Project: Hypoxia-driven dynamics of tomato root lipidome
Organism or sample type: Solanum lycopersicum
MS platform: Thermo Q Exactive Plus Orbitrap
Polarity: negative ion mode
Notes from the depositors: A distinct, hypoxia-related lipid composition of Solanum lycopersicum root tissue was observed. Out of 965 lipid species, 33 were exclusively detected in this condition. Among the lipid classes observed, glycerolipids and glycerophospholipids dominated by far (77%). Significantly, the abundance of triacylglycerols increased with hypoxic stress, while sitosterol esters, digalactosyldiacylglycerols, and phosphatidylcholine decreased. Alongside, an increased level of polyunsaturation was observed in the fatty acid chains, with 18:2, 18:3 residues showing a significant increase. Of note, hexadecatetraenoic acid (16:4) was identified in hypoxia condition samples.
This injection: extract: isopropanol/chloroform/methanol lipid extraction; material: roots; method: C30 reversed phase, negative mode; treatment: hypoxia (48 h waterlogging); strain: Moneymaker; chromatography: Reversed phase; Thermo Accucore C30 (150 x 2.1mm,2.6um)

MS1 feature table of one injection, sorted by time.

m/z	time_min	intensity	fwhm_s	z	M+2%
187.888	9.00	1.1e5	14	-	-
193.931	9.00	6.8e4	35	-	-
620.425	9.03	1.8e5	19	1	-
536.372	9.03	1.3e5	19	-	-
115.879	9.03	1.1e5	27	-	-
683.474	9.13	1.9e5	19	1	15
112.998	9.13	6.1e4	24	-	-
619.422	9.16	3.8e5	19	-	-
399.348	9.20	1.5e5	17	1	-
113.988	9.23	4.2e5	11	-	-
837.483	9.26	2.9e5	6	1	-
176.912	9.26	1.8e5	11	-	-
148.938	9.26	1.1e5	197	-	-
228.854	9.26	7.1e4	42	-	-
853.488	9.28	5.8e5	8	1	16
418.877	9.28	6.9e4	29	-	-
301.904	9.31	7.6e4	11	-	-
653.464	9.31	6.1e4	15	-	-
144.928	9.34	7.2e4	6	-	-
113.988	9.36	5.0e5	19	-	-
594.378	9.36	2.4e5	14	1	-
112.980	9.36	1.6e5	44	-	-
645.462	9.39	7.4e4	14	-	-
820.514	9.39	7.3e4	28	-	-
818.556	9.39	6.3e4	21	1	-
789.480	9.44	3.0e5	14	1	-
144.979	9.44	5.9e4	63	-	-
669.459	9.47	1.6e5	18	1	-
665.417	9.47	1.3e5	13	1	-
608.394	9.47	1.2e5	16	1	-
257.908	9.47	1.0e5	30	-	-
732.461	9.47	7.3e4	14	-	-
193.027	9.47	6.5e4	120	-	-
115.915	9.50	1.4e5	11	-	-
588.431	9.50	1.1e5	18	1	-
303.899	9.52	5.4e5	30	1	7
199.850	9.52	5.0e5	32	-	-
201.858	9.52	2.7e5	41	-	-
200.851	9.52	1.3e5	30	-	-
633.438	9.52	1.1e5	14	1	-
842.556	9.52	1.0e5	19	1	22
244.849	9.52	7.1e4	10	-	-
206.883	9.52	6.0e4	24	-	-
697.490	9.55	2.3e5	13	1	-
417.876	9.55	1.7e5	30	-	-
112.998	9.55	6.5e4	16	-	-
336.856	9.58	2.0e5	53	-	-
112.981	9.58	1.8e5	41	-	-
115.916	9.58	1.5e5	22	-	-
112.988	9.58	1.3e5	35	-	-
116.924	9.58	1.1e5	24	-	-
144.928	9.58	8.6e4	36	-	-
116.969	9.58	6.5e4	66	-	-
197.856	9.58	5.9e4	34	-	-
100.925	9.60	5.1e5	19	-	-
341.306	9.60	1.9e5	14	1	-
407.169	9.60	7.5e4	60	-	-
607.422	9.63	2.6e5	11	1	-
115.915	9.63	1.6e5	11	-	-
198.864	9.63	1.3e5	33	-	-
160.892	9.63	1.0e5	129	-	-
158.908	9.63	9.2e4	35	-	-
335.856	9.63	8.2e4	52	-	-
144.864	9.63	6.6e4	31	-	-
116.885	9.63	6.4e4	35	-	-
202.857	9.66	7.3e4	18	-	-
159.982	9.66	6.7e4	57	-	-
706.446	9.68	4.3e5	14	1	13
338.858	9.68	7.7e4	35	-	-
158.968	9.71	1.4e5	24	-	-
115.961	9.71	1.1e5	25	-	-
116.923	9.71	9.5e4	26	-	-
228.906	9.71	7.8e4	117	-	-
405.338	9.71	6.7e4	11	-	-
765.472	9.74	1.2e5	16	-	-
115.960	9.74	1.0e5	48	-	-
152.034	9.74	6.6e4	110	-	-
157.900	9.76	1.1e5	149	-	-
144.980	9.76	6.5e4	30	-	-
159.040	9.79	9.6e4	71	-	-
144.916	9.79	8.8e4	46	-	-
100.925	9.81	5.0e5	11	-	-
115.915	9.81	1.5e5	15	-	-
655.479	9.81	5.9e4	12	-	-
728.488	9.81	5.9e4	15	-	-
683.475	9.84	3.8e5	15	1	-
619.422	9.84	3.5e5	17	1	-
113.024	9.86	1.8e5	8	-	-
796.514	9.91	3.7e5	17	1	14
158.981	9.91	1.6e5	28	-	-
112.988	9.91	1.4e5	64	-	-
116.932	9.91	9.7e4	103	-	-
112.998	9.91	6.6e4	19	-	-
158.983	9.91	6.3e4	35	-	-
226.978	9.97	2.0e5	57	-	-
647.477	9.97	6.7e4	13	-	-
158.990	9.97	6.0e4	31	-	-
100.925	9.99	5.5e5	19	1	-
130.928	9.99	4.2e5	60	-	-
158.968	9.99	1.7e5	30	-	-
158.969	9.99	1.4e5	16	-	-
112.981	9.99	1.4e5	37	-	-
803.198	9.99	1.2e5	9	-	-
116.924	9.99	1.2e5	9	-	-
144.917	9.99	9.6e4	14	-	-
144.916	9.99	9.4e4	13	-	-
838.524	9.99	7.6e4	11	-	-
159.042	9.99	6.9e4	22	-	-
116.887	9.99	6.3e4	46	-	-
604.462	9.99	6.2e4	17	-	-
113.988	10.02	4.9e5	30	-	-
633.438	10.02	1.9e5	11	1	-
112.980	10.02	1.6e5	37	-	-
115.915	10.02	1.5e5	26	-	-
590.447	10.02	1.3e5	11	-	-
115.878	10.02	1.3e5	17	-	-
730.511	10.02	8.9e4	17	-	-
119.923	10.02	8.6e4	58	-	-
711.506	10.02	6.9e4	17	-	-
127.039	10.05	8.4e4	86	-	-
477.395	10.07	2.4e5	13	1	-
116.924	10.07	7.0e4	11	-	-
597.189	10.10	1.0e5	18	-	-
355.322	10.10	6.6e4	13	-	-
638.441	10.13	4.2e5	14	1	7
708.462	10.13	1.5e5	16	1	-
669.496	10.18	1.1e5	14	1	-
437.206	10.18	6.4e4	19	-	-
839.499	10.20	4.4e5	8	1	17
829.488	10.20	1.4e5	10	1	-
697.490	10.25	4.5e5	13	1	14
817.488	10.25	3.2e5	8	1	11
691.435	10.27	6.3e5	29	1	-
728.532	10.29	9.8e4	9	1	-
806.499	10.29	7.4e4	17	-	-
117.918	10.32	5.1e5	18	-	-
109.066	10.32	1.9e5	15	-	-
608.394	10.32	1.4e5	12	1	-
109.178	10.32	1.1e5	13	-	-
184.889	10.37	1.2e5	13	-	-
116.924	10.37	9.4e4	11	-	-
623.443	10.37	6.3e4	11	-	-
838.433	10.40	9.5e4	8	1	-
693.442	10.40	7.1e4	24	-	-
186.887	10.40	6.4e4	15	-	-
116.932	10.40	6.4e4	15	-	-
134.893	10.42	6.2e5	51	-	-
220.877	10.42	2.8e5	19	-	-
216.879	10.42	2.4e5	14	-	-
136.890	10.42	2.0e5	51	-	-
336.856	10.42	1.9e5	50	-	-
224.880	10.42	1.9e5	14	-	-
221.878	10.42	1.9e5	11	-	-
190.888	10.42	1.5e5	37	-	-
333.856	10.42	1.4e5	48	-	-
334.855	10.42	1.2e5	50	-	-
157.900	10.42	1.1e5	22	-	-
335.856	10.42	9.5e4	50	-	-
332.855	10.42	6.8e4	50	-	-
189.888	10.42	6.6e4	25	-	-
621.438	10.45	6.2e5	14	1	-
222.878	10.45	4.1e5	26	-	-
219.878	10.45	2.7e5	23	-	-
218.878	10.45	1.7e5	13	-	-
188.887	10.45	1.4e5	20	-	-
330.857	10.45	1.2e5	13	-	-
187.888	10.45	1.0e5	17	-	-
780.483	10.45	8.1e4	11	1	-
213.910	10.48	2.0e5	13	-	-
112.989	10.48	1.1e5	13	-	-
192.890	10.48	7.3e4	17	-	-
112.981	10.53	1.4e5	23	-	-
770.499	10.53	1.0e5	16	1	-
144.928	10.53	6.5e4	19	-	-
113.988	10.56	4.7e5	24	-	-
574.452	10.56	2.0e5	8	1	-
712.492	10.56	1.7e5	6	1	-
158.968	10.56	1.3e5	29	-	-
115.915	10.56	1.2e5	18	-	-
159.041	10.56	9.3e4	30	-	-
602.447	10.56	7.9e4	8	-	-
114.933	10.58	5.7e5	6	-	-
810.530	10.58	2.4e5	11	1	18
591.431	10.58	2.3e5	8	1	-
616.462	10.58	2.1e5	10	1	-
113.023	10.58	1.8e5	39	-	-
595.399	10.58	1.3e5	8	-	-
159.893	10.58	1.2e5	130	-	-
643.179	10.61	2.5e5	16	1	13
401.328	10.61	1.5e5	11	1	-
469.315	10.61	9.6e4	10	-	-
437.206	10.61	9.6e4	14	-	-
159.982	10.61	6.8e4	54	-	-
455.247	10.61	6.4e4	8	-	-
483.196	10.61	6.1e4	18	-	-
144.979	10.61	6.0e4	19	-	-
789.516	10.64	2.0e5	10	1	-
158.981	10.64	1.4e5	34	-	-
597.189	10.64	1.4e5	40	-	-
592.399	10.64	8.1e4	10	-	-
